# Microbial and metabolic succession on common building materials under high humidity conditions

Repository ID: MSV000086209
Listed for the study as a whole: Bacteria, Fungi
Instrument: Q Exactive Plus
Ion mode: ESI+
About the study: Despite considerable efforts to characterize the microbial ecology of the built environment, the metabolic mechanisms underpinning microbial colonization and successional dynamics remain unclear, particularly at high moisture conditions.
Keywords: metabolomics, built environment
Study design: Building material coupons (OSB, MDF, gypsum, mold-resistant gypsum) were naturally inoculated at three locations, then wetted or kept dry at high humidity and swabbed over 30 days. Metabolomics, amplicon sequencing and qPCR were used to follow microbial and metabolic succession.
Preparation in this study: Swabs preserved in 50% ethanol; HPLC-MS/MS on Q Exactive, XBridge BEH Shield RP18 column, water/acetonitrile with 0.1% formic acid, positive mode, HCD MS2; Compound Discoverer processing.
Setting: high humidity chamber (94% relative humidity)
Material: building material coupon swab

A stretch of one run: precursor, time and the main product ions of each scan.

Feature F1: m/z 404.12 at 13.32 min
75.028	6
149.047	100
150.047	36
151.026	57
151.044	24
152.027	19
167.058	13
360.240	30
361.244	46
362.244	15

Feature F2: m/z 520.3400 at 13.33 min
73.048	42
74.098	100
75.028	70
75.102	10
83.087	9
100.114	54
149.047	87
150.048	11
328.271	11
478.449	9

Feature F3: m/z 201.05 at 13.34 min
67.056	42
69.071	23
80.051	20
81.072	23
91.056	20
93.071	18
95.087	68
108.046	100
109.103	22
137.098	28

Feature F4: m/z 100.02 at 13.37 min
53.040	8
55.056	100
58.067	28
59.051	18
71.051	9
79.056	16
81.072	48
82.075	9
83.051	48
83.087	93

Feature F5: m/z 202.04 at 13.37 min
55.056	33
67.056	29
80.051	26
83.087	13
91.056	14
95.087	45
108.046	100
115.041	27
133.052	25
157.052	15

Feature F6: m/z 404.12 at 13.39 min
75.028	6
149.047	100
150.047	27
151.026	45
151.044	16
152.027	13
167.058	6
360.242	19
361.243	25
362.241	5

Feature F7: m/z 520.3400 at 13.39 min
73.048	28
74.098	100
75.028	71
100.114	54
101.117	8
102.130	7
149.047	85
150.047	8
167.058	9
329.273	8

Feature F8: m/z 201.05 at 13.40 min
55.056	18
57.071	17
67.056	24
69.071	16
80.051	16
81.072	26
91.056	9
95.087	42
108.046	100
109.103	9

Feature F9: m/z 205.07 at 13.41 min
51.941	2
57.071	19
87.046	3
89.973	4
113.870	3
121.030	13
129.017	2
149.025	100
150.029	3
182.841	3

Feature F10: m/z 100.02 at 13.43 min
53.040	3
55.056	100
58.067	30
59.051	17
71.051	6
79.056	14
81.072	49
82.075	4
83.051	38
83.087	71

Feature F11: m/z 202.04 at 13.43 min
55.056	24
67.056	14
81.072	24
91.056	22
95.087	23
108.046	100
129.020	12
133.051	13
157.052	24
175.035	11

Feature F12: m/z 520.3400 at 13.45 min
73.048	37
74.098	100
75.028	70
75.101	9
83.087	16
100.114	58
102.130	19
149.047	90
150.048	8
329.271	9
